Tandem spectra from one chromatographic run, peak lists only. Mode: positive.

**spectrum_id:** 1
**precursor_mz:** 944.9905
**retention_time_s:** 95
161.022/460
349.184/651
377.179/415
450.760/505
570.769/314
608.890/573
619.888/348
623.625/460
651.730/550
668.416/337
681.897/640
686.790/494
699.019/483
708.692/314
709.735/471
776.646/820
779.036/427
780.685/326
842.937/303
853.463/348
902.190/595
944.980/999

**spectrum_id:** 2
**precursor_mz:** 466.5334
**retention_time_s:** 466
65.055/123
85.104/143
90.980/162
135.000/218
147.013/121
147.993/123
160.972/112
162.049/227
163.001/115
175.027/164
177.018/143
194.935/115
216.053/141
217.039/121
231.049/143
246.945/117
257.974/141
324.104/143
340.090/149
379.220/145
457.934/125
466.537/999

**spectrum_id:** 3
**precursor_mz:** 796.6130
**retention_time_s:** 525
86.998/79
98.985/90
124.106/79
146.982/72
184.073/999
184.107/107
184.974/76
185.080/70
195.003/251
302.983/86
349.031/86
401.755/74
464.899/76
589.528/86
606.555/121
607.582/79
613.544/86
736.532/76
737.545/176
738.555/103
796.611/219
796.624/208

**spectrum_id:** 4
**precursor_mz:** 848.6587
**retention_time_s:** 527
148.090/87
173.222/104
184.073/999
185.077/94
226.865/103
324.835/77
429.908/77
451.951/86
460.895/81
498.005/81
562.921/72
577.513/78
582.113/74
645.619/83
727.426/98
763.555/72
782.580/87
787.577/94
787.687/86
788.485/74
807.999/104
848.649/131

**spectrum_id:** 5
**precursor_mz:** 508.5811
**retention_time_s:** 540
147.003/116
176.065/93
184.898/90
185.886/118
196.863/208
208.896/84
214.100/126
216.919/95
229.896/76
243.949/107
246.939/65
279.109/82
283.176/88
299.086/90
299.127/99
323.800/86
343.652/99
361.240/84
381.333/65
439.312/99
494.577/84
508.586/999

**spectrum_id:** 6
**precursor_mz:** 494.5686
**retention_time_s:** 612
80.944/140
90.976/106
98.918/101
124.938/99
148.041/120
163.049/93
167.041/131
182.898/95
184.887/198
217.077/144
231.049/116
231.086/112
233.078/91
238.052/123
254.281/103
256.059/95
270.318/114
271.946/99
335.138/116
382.864/93
442.196/104
494.568/999

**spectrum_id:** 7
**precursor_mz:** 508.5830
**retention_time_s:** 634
138.902/87
147.014/95
175.035/90
176.071/73
184.887/117
185.903/79
186.888/75
189.066/84
212.243/72
226.953/79
227.261/84
233.021/70
253.936/87
254.292/84
256.263/79
321.124/88
325.356/100
326.332/86
339.381/72
468.215/72
506.557/80
508.583/999

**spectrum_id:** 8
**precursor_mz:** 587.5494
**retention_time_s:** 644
80.948/89
82.948/46
117.088/52
135.006/42
147.017/46
158.960/43
163.001/71
176.061/70
191.022/44
195.964/48
206.897/70
208.897/47
213.987/45
221.221/44
226.948/48
233.030/52
282.828/43
326.798/45
338.790/43
395.172/48
417.128/48
587.551/999

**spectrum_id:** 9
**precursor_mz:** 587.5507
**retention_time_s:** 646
80.948/86
104.012/117
135.100/86
158.965/155
162.048/83
184.972/80
189.047/77
213.926/107
216.987/73
218.915/98
226.951/83
229.963/98
232.972/80
246.000/88
256.922/76
300.998/98
303.039/77
336.938/82
369.200/92
388.009/86
516.446/85
587.550/999

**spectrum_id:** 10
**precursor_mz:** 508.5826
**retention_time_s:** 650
80.948/187
127.083/101
151.010/110
163.053/118
171.021/105
193.122/113
198.858/101
201.011/94
202.994/129
215.082/106
216.922/156
225.082/111
254.243/101
256.063/108
274.885/108
281.147/108
302.798/101
307.155/98
363.008/94
383.017/94
393.255/96
508.586/999

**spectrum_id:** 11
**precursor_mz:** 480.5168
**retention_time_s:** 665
80.947/134
82.948/129
149.025/129
158.966/123
160.033/138
167.051/129
170.876/140
178.115/145
184.885/145
190.899/120
208.883/243
210.044/149
231.969/153
235.977/120
242.842/118
278.128/173
283.176/125
288.088/120
337.099/129
338.290/140
339.157/125
480.520/999

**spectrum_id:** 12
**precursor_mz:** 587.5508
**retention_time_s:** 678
90.979/84
104.008/114
132.983/92
147.013/94
148.035/89
158.963/273
184.892/126
216.925/268
217.095/87
218.912/114
221.076/90
223.147/112
226.956/193
229.042/111
283.250/119
324.900/94
329.961/90
380.837/128
465.127/112
584.401/92
585.554/138
587.550/999

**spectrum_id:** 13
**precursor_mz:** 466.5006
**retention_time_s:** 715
125.091/149
135.002/126
147.017/140
162.044/151
162.991/117
168.031/104
170.966/126
184.883/120
214.210/253
216.100/108
218.914/120
242.248/253
243.246/176
257.272/106
270.274/230
295.890/124
337.109/117
399.168/151
409.224/126
448.105/110
463.309/144
466.501/999

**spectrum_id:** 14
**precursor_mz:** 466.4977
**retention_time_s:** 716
99.116/116
102.091/127
116.105/138
135.002/306
146.943/127
156.991/116
158.960/144
162.993/121
176.063/114
215.224/114
215.998/112
216.123/131
218.095/114
223.007/116
226.961/114
239.148/129
242.246/306
245.059/157
270.283/125
343.232/125
393.983/121
466.498/999

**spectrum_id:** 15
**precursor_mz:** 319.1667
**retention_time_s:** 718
56.945/142
90.976/218
150.067/79
162.108/160
185.090/86
203.064/155
212.106/180
213.111/322
235.094/150
236.095/86
236.116/132
237.109/218
238.103/140
239.116/145
242.733/117
263.128/145
271.188/74
277.126/94
278.141/107
281.125/122
314.766/140
319.163/999

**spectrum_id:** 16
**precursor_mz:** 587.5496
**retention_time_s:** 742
91.980/166
105.006/182
132.987/195
133.086/185
134.998/179
158.965/377
162.999/187
176.062/310
190.032/182
195.124/171
216.918/263
217.075/163
218.918/166
220.955/149
299.995/163
324.896/155
358.973/149
395.888/160
458.330/152
460.269/149
585.544/149
587.547/999

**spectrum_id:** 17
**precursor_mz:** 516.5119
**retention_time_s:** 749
82.950/500
90.977/423
104.008/611
119.999/451
134.020/458
135.002/423
158.962/881
159.964/465
162.049/458
162.999/999
176.067/444
184.888/687
195.816/430
216.916/416
226.961/458
244.847/479
277.087/451
361.157/472
364.015/430
408.501/416
416.312/423
516.516/645

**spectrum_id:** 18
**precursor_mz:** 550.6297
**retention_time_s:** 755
82.945/126
90.973/122
132.989/120
165.912/124
170.972/134
182.882/118
184.909/116
212.031/118
214.968/116
216.925/116
226.954/223
230.984/149
233.024/196
268.306/149
283.310/116
288.946/128
295.899/145
298.983/132
371.085/126
494.587/262
509.539/136
550.628/999

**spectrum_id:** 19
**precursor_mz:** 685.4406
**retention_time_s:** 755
167.100/68
185.998/65
190.104/73
206.896/75
208.880/70
216.925/85
226.956/128
226.986/59
239.982/68
243.941/68
276.235/60
276.886/63
282.084/70
294.948/61
349.205/67
355.079/61
422.331/70
424.781/60
458.966/65
497.278/61
560.511/61
685.442/999

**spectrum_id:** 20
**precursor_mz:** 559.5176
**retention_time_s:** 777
80.951/175
87.979/228
89.058/180
90.979/189
128.999/153
134.013/147
148.935/197
158.964/266
191.091/216
204.964/147
208.887/203
216.921/205
226.952/266
230.978/144
233.036/211
242.851/144
244.849/197
263.070/153
285.969/164
302.091/158
443.028/172
559.517/999

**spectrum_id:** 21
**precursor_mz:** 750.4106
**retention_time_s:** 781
200.951/143
216.919/288
226.950/775
230.932/138
233.028/134
254.002/161
257.034/143
290.940/208
328.821/136
331.943/140
352.896/136
353.832/136
371.100/145
390.794/143
405.013/177
416.918/138
433.097/181
485.802/140
709.385/999
710.383/419
711.378/437
712.379/161

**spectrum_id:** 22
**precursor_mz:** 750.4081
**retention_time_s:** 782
87.062/103
158.964/120
160.037/123
185.884/114
216.918/299
217.136/114
226.953/270
226.974/107
229.951/112
230.977/107
274.874/180
288.944/192
328.932/121
365.927/107
437.987/121
513.180/121
684.910/109
709.386/999
709.462/118
710.382/277
711.383/388
712.485/118

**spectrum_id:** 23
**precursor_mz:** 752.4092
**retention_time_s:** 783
104.010/121
176.064/125
184.070/121
190.017/127
213.112/121
226.950/438
303.025/184
321.935/127
348.894/144
389.843/127
401.182/123
412.901/165
464.972/133
527.683/184
571.924/157
614.732/127
693.376/133
709.380/999
710.386/491
711.384/622
712.388/633
714.350/129

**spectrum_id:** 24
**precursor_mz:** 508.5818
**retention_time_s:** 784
147.008/98
178.915/112
184.889/135
190.019/102
221.147/118
226.962/110
237.963/90
239.149/107
242.296/94
254.283/125
256.298/82
257.299/112
274.951/91
284.295/96
381.206/96
400.494/98
401.724/90
422.482/99
496.282/85
505.952/133
506.324/90
508.580/999

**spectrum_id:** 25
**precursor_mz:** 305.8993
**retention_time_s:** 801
75.956/140
106.043/131
124.086/182
163.865/158
172.859/220
173.862/125
175.219/146
179.881/144
180.887/188
190.874/265
197.879/168
197.900/214
198.900/200
199.890/196
208.881/289
212.871/188
215.898/447
216.902/235
224.902/210
226.893/999
236.874/200
246.805/133

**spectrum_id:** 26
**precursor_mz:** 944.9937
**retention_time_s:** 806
84.935/396
96.922/235
150.997/230
288.922/230
366.873/224
435.184/327
475.780/230
610.073/293
636.700/281
642.597/253
704.744/287
729.583/241
762.655/253
765.788/218
783.515/275
817.979/230
839.046/218
922.016/230
923.036/287
934.599/293
939.486/247
944.991/999

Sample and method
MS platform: maXis
Method: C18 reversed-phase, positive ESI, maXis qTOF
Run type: blank
Title: Cross Sectional CF Sputum Samples
MassIVE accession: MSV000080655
